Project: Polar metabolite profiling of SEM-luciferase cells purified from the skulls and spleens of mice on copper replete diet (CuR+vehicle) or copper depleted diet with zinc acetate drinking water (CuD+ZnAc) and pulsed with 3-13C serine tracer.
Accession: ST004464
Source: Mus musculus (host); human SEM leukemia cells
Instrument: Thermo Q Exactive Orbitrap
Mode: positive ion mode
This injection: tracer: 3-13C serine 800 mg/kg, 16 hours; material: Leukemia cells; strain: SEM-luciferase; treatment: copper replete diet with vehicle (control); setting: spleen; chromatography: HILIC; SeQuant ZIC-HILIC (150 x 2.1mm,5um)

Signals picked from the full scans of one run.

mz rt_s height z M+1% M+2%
231.065 548 1.3e5 - - -
290.018 549 1.4e5 - - -
143.039 549 1.2e5 - - -
380.318 549 1.2e5 - - -
457.294 549 9.7e4 - - -
321.040 550 5.1e5 - - -
326.994 550 1.1e5 - - -
420.296 550 9.5e4 - - -
185.164 550 9.2e4 - - -
112.050 551 3.2e5 - - -
272.994 551 2.2e5 - - -
272.010 551 1.6e5 - - -
282.123 551 1.1e5 - - -
213.158 551 1.0e5 - - -
708.482 552 2.8e5 - - -
442.093 552 2.0e5 - - -
208.168 552 1.8e5 - - -
329.034 552 1.8e5 - - -
449.312 552 1.8e5 - - -
358.351 552 1.6e5 - - -
321.066 552 1.5e5 - - -
299.150 552 1.4e5 - - -
273.008 552 1.3e5 - - -
366.281 552 1.3e5 - - -
431.047 553 5.0e5 - - -
308.052 553 2.4e5 - - -
371.978 553 2.4e5 - - -
194.065 553 1.4e5 - - -
187.071 553 1.3e5 - - -
394.057 553 1.1e5 - - -
228.119 555 1.1e5 - - -
116.058 555 9.0e4 - - -
245.107 556 4.9e5 - - -
428.115 556 1.9e5 - - -
273.991 556 1.9e5 - - -
129.065 556 1.7e5 - - -
373.056 556 1.3e5 - - -
750.375 556 1.3e5 - - -
247.087 556 1.2e5 - - -
263.046 556 9.6e4 - - -
349.001 557 5.3e5 - - -
158.044 557 4.1e5 - - -
433.070 557 2.4e5 - - -
477.055 557 2.2e5 - - -
340.012 557 2.2e5 - - -
347.009 557 1.9e5 - - -
368.297 557 1.7e5 - - -
810.569 557 1.6e5 - - -
345.027 557 1.5e5 - - -
205.080 557 1.3e5 - - -
172.188 557 1.2e5 - - -
333.286 557 1.1e5 - - -
170.081 557 1.1e5 - - -
417.022 557 1.0e5 - - -
180.065 558 1.0e5 - - -
184.064 559 4.1e5 - - -
350.996 559 1.7e5 - - -
215.014 559 1.3e5 - - -
164.055 559 1.3e5 - - -
148.054 559 9.4e4 - - -
256.088 560 1.7e5 - - -
451.024 562 2.2e5 - - -
270.975 562 1.3e5 - - -
162.112 562 1.2e5 - - -
296.053 563 2.5e5 - - -
215.064 563 1.5e5 - - -
260.069 563 1.5e5 - - -
224.125 563 1.1e5 - - -
150.064 563 1.1e5 - - -
191.065 564 4.0e5 - - -
178.070 564 2.1e5 - - -
294.072 564 1.6e5 - - -
264.064 564 1.4e5 - - -
303.071 564 1.3e5 - - -
426.101 564 1.1e5 - - -
216.084 564 1.0e5 - - -
625.082 565 4.8e5 1 18 -
365.087 565 4.1e5 - - -
289.045 565 4.1e5 - - -
141.018 565 3.8e5 - - -
404.987 565 3.4e5 - - -
652.018 565 2.5e5 - - -
232.077 565 2.3e5 - - -
422.013 565 2.3e5 - - -
379.008 565 1.4e5 - - -
328.991 565 1.4e5 - - -
415.062 565 1.3e5 - - -
198.075 565 1.3e5 - - -
391.029 565 1.2e5 - - -
132.101 565 1.2e5 - - -
279.062 565 1.1e5 - - -
135.080 565 1.1e5 - - -
383.380 565 8.9e4 - - -
148.066 565 8.5e4 - - -
112.039 566 5.7e5 - - -
325.063 566 5.0e5 - - -
307.054 566 4.4e5 - - -
156.987 566 2.9e5 - - -
144.986 566 2.3e5 - - -
156.029 566 2.2e5 - - -
615.121 566 2.2e5 - - -
340.071 566 2.1e5 - - -
71.939 566 2.1e5 - - -
206.064 566 1.9e5 - - -
232.038 566 1.8e5 - - -
271.037 566 1.7e5 - - -
447.049 566 1.4e5 - - -
160.096 566 1.4e5 - - -
641.999 566 1.4e5 - - -
214.069 566 1.3e5 - - -
267.076 566 1.3e5 - - -
226.068 566 1.2e5 - - -
96.044 566 1.2e5 - - -
227.172 566 1.2e5 - - -
156.065 566 1.1e5 - - -
248.071 566 1.1e5 - - -
242.207 566 9.4e4 - - -
148.096 566 9.4e4 - - -
276.062 566 9.0e4 - - -
319.050 567 5.6e5 - - -
174.997 567 5.6e5 - - -
381.024 567 3.9e5 - - -
296.086 567 3.7e5 - - -
236.994 567 3.7e5 - - -
146.044 567 3.3e5 - - -
168.065 567 2.9e5 - - -
433.014 567 2.8e5 - - -
844.408 567 2.5e5 1 61 -
128.034 567 2.1e5 - - -
314.096 567 1.6e5 - - -
386.074 567 1.5e5 - - -
403.096 567 1.5e5 - - -
354.971 567 1.2e5 - - -
142.049 567 1.2e5 - - -
295.142 567 1.2e5 - - -
736.509 567 1.1e5 - - -
194.084 567 1.1e5 - - -
235.052 567 1.0e5 - - -
420.296 567 9.9e4 - - -
251.081 568 4.0e5 - - -
384.058 568 3.6e5 - - -
321.079 568 3.4e5 - - -
129.018 568 3.0e5 - - -
277.093 568 2.1e5 - - -
388.126 568 1.8e5 - - -
126.054 568 1.7e5 - - -
239.027 568 1.6e5 - - -
233.072 568 1.3e5 - - -
304.054 568 1.3e5 - - -
209.043 568 1.1e5 - - -
422.995 568 1.1e5 - - -
317.034 568 1.0e5 - - -
154.086 568 9.8e4 - - -
200.091 568 9.6e4 - - -
167.081 568 8.8e4 - - -
131.033 570 4.2e5 - - -
322.063 570 4.0e5 - - -
118.122 570 3.8e5 - - -
324.079 570 2.9e5 - - -
427.063 570 2.2e5 - - -
445.072 570 1.5e5 - - -
267.188 570 1.2e5 - - -
275.079 570 1.0e5 - - -
165.018 570 9.3e4 - - -
789.588 571 1.8e5 - - -
709.484 571 1.6e5 - - -
407.060 571 1.5e5 - - -
335.083 571 1.5e5 - - -
269.203 571 1.4e5 - - -
424.067 571 1.4e5 - - -
113.023 571 1.3e5 - - -
386.143 571 1.3e5 - - -
419.091 571 1.3e5 - - -
370.115 571 1.2e5 - - -
363.016 571 1.2e5 - - -
210.074 571 1.1e5 - - -
283.069 571 1.1e5 - - -
324.045 572 1.7e5 - - -
214.031 572 1.4e5 - - -
224.088 572 1.1e5 - - -
165.113 572 9.3e4 - - -
424.342 573 1.2e5 - - -
405.078 573 1.2e5 - - -
183.039 573 1.0e5 - - -
214.142 573 9.7e4 - - -
245.036 574 1.9e5 - - -
140.070 574 8.4e4 - - -
126.021 574 7.0e4 - - -
251.035 575 1.3e5 - - -
399.372 575 1.0e5 - - -
757.057 578 1.8e5 - - -
442.338 578 1.7e5 - - -
432.363 578 1.5e5 - - -
242.207 578 1.3e5 - - -
233.062 578 1.1e5 - - -
167.081 578 1.1e5 - - -
73.076 578 9.7e4 - - -
97.028 578 9.1e4 - - -
220.000 579 3.3e5 - - -
512.022 579 2.7e5 - - -
